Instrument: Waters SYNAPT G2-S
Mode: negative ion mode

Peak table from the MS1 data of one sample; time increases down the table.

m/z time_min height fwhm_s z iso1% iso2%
325.184 13.44 1.4e3 29 - - -
157.931 13.44 1.1e3 12 - - -
102.933 13.44 1.0e3 17 - - -
328.903 13.44 4.8e2 12 - - -
268.868 13.52 1.4e3 13 - - -
114.934 13.52 1.2e3 16 - - -
149.994 13.52 8.1e2 28 - - -
330.840 13.52 5.7e2 21 - - -
174.864 13.52 5.4e2 13 - - -
304.869 13.52 1.9e2 28 - - -
168.990 13.58 1.3e3 25 - - -
224.061 13.58 1.2e3 21 - - -
219.845 13.58 1.0e3 21 - - -
261.850 13.58 7.4e2 31 - - -
184.877 13.58 7.4e2 33 - - -
345.537 13.58 5.8e2 16 - - -
265.828 13.58 5.6e2 31 - - -
136.862 13.58 3.2e2 53 - - -
232.059 13.58 3.0e2 28 - - -
136.910 13.58 2.7e2 25 - - -
324.864 13.58 2.6e2 21 - - -
208.935 13.58 2.3e2 31 - - -
194.906 13.66 1.1e3 48 - - -
246.075 13.66 8.2e2 16 - - -
132.868 13.66 6.8e2 42 - - -
134.866 13.66 6.6e2 36 - - -
339.829 13.66 6.4e2 33 - - -
102.948 13.66 5.7e2 53 - - -
173.871 13.66 5.4e2 28 - - -
244.882 13.66 4.2e2 25 - - -
196.920 13.66 3.8e2 36 - - -
407.816 13.66 3.5e2 40 - - -
187.881 13.66 3.5e2 28 - - -
281.854 13.66 2.8e2 36 - - -
307.856 13.72 1.3e3 36 1 26 -
263.865 13.72 8.5e2 20 - - -
350.858 13.72 8.4e2 28 - - -
211.908 13.72 7.4e2 61 - - -
150.916 13.72 7.0e2 53 - - -
218.868 13.72 5.6e2 33 - - -
191.936 13.72 5.4e2 36 - - -
233.931 13.72 5.1e2 36 - - -
556.815 13.72 5.0e2 51 - - -
185.884 13.72 4.8e2 31 - - -
605.755 13.72 4.7e2 23 - - -
148.900 13.72 4.6e2 61 - - -
391.841 13.72 4.5e2 52 - - -
227.885 13.72 3.9e2 52 - - -
550.797 13.72 3.6e2 28 - - -
375.844 13.72 3.5e2 36 - - -
486.789 13.72 3.5e2 36 - - -
433.874 13.72 3.2e2 79 - - -
340.833 13.72 2.6e2 36 - - -
329.837 13.72 2.3e2 48 - - -
437.812 13.72 1.9e2 16 - - -
524.741 13.72 1.6e2 15 - - -
686.774 13.72 1.6e2 59 - - -
520.795 13.72 1.5e2 28 - - -
291.884 13.80 1.1e3 44 - - -
375.878 13.80 1.1e3 67 - - -
492.805 13.80 1.0e3 40 - - -
143.936 13.80 9.6e2 40 - - -
294.830 13.80 7.1e2 36 - - -
359.872 13.80 6.7e2 28 - - -
206.973 13.80 6.4e2 31 - - -
482.812 13.80 5.9e2 33 - - -
229.874 13.80 5.8e2 59 - - -
388.803 13.80 4.8e2 28 - - -
311.832 13.80 4.6e2 41 - - -
245.896 13.80 4.2e2 56 - - -
342.826 13.80 3.7e2 20 - - -
422.820 13.80 3.5e2 23 - - -
533.832 13.80 3.4e2 44 - - -
272.883 13.80 3.3e2 36 - - -
452.815 13.80 3.3e2 36 - - -
197.911 13.80 3.1e2 28 - - -
456.789 13.80 3.1e2 20 - - -
190.874 13.80 2.8e2 31 - - -
312.839 13.80 2.7e2 36 - - -
543.788 13.80 2.2e2 56 - - -
344.814 13.80 2.1e2 25 - - -
379.820 13.80 2.0e2 20 - - -
279.864 13.80 2.0e2 20 - - -
659.709 13.80 2.0e2 25 - - -
478.775 13.80 1.8e2 48 - - -
642.744 13.80 1.6e2 25 - - -
146.938 13.85 1.5e3 40 - - -
190.928 13.85 1.5e3 53 - - -
488.828 13.85 1.4e3 28 1 26 -
161.926 13.85 1.1e3 43 - - -
167.918 13.85 1.0e3 41 - - -
163.942 13.85 9.1e2 56 - - -
323.856 13.85 7.4e2 36 - - -
278.853 13.85 6.9e2 31 - - -
335.891 13.85 6.2e2 40 - - -
135.902 13.85 6.1e2 31 - - -
418.845 13.85 6.1e2 23 - - -
428.796 13.85 5.1e2 28 - - -
354.834 13.85 4.9e2 44 - - -
495.739 13.85 4.6e2 20 - - -
595.700 13.85 4.0e2 25 - - -
463.767 13.85 3.8e2 36 - - -
618.790 13.85 3.7e2 33 - - -
392.780 13.85 3.4e2 28 - - -
178.978 13.85 3.4e2 61 - - -
273.865 13.85 3.0e2 20 - - -
137.899 13.85 2.8e2 23 - - -
506.771 13.85 2.8e2 44 - - -
260.863 13.85 2.4e2 31 - - -
438.786 13.85 2.1e2 20 - - -
340.866 13.85 2.0e2 51 - - -
478.768 13.85 2.0e2 23 - - -
508.772 13.85 1.7e2 23 - - -
461.776 13.85 1.6e2 23 - - -
407.850 13.91 9.6e2 67 - - -
427.857 13.91 6.2e2 52 - - -
166.911 13.91 6.1e2 51 - - -
410.813 13.91 3.8e2 44 - - -
576.757 13.91 2.9e2 36 - - -
624.801 13.91 2.8e2 67 - - -
197.902 13.91 2.5e2 43 - - -
564.771 13.91 2.5e2 28 - - -
673.746 13.91 2.2e2 33 - - -
341.867 13.91 2.2e2 44 - - -
225.870 13.91 2.1e2 25 - - -
149.928 13.91 2.0e2 59 - - -
592.731 13.91 2.0e2 23 - - -
692.795 13.91 1.6e2 20 - - -
245.879 13.91 1.5e2 28 - - -
329.872 13.99 6.9e2 64 - - -
527.819 13.99 3.4e2 40 - - -
560.792 13.99 2.9e2 28 - - -
618.780 13.99 2.6e2 36 - - -
559.790 13.99 2.5e2 44 - - -
575.758 13.99 2.5e2 31 - - -
162.933 13.99 2.0e2 41 - - -
131.897 13.99 1.9e2 36 - - -
449.819 13.99 1.3e2 23 - - -
357.833 14.05 5.4e2 40 - - -
459.832 14.05 5.2e2 51 - - -
196.912 14.05 4.0e2 56 - - -
279.856 14.05 3.4e2 72 - - -
180.924 14.05 2.6e2 36 - - -
397.827 14.05 2.2e2 36 - - -
776.636 14.05 2.2e2 28 - - -
228.894 14.05 1.6e2 25 - - -
196.915 14.13 4.2e2 28 - - -
574.761 14.13 3.8e2 51 - - -
614.746 14.13 2.0e2 39 - - -
326.907 14.13 1.8e2 20 - - -
401.806 14.13 1.5e2 24 - - -
291.866 14.13 1.5e2 39 - - -
391.829 14.13 1.3e2 23 - - -
398.860 14.18 2.9e2 36 - - -
245.872 14.18 2.8e2 44 - - -
309.870 14.18 2.2e2 51 - - -
154.948 14.18 1.5e2 28 - - -
534.840 14.26 1.9e2 44 - - -
447.845 14.26 1.2e2 31 - - -
601.822 14.32 2.8e2 52 - - -
387.832 14.32 1.5e2 48 - - -
524.775 14.32 1.4e2 23 - - -
241.900 14.38 2.7e2 23 - - -
445.844 14.38 1.7e2 28 - - -
165.904 14.51 2.1e2 28 - - -
272.878 14.59 2.1e2 44 - - -
602.829 14.59 1.4e2 16 - - -
311.166 14.65 1.3e2 39 - - -
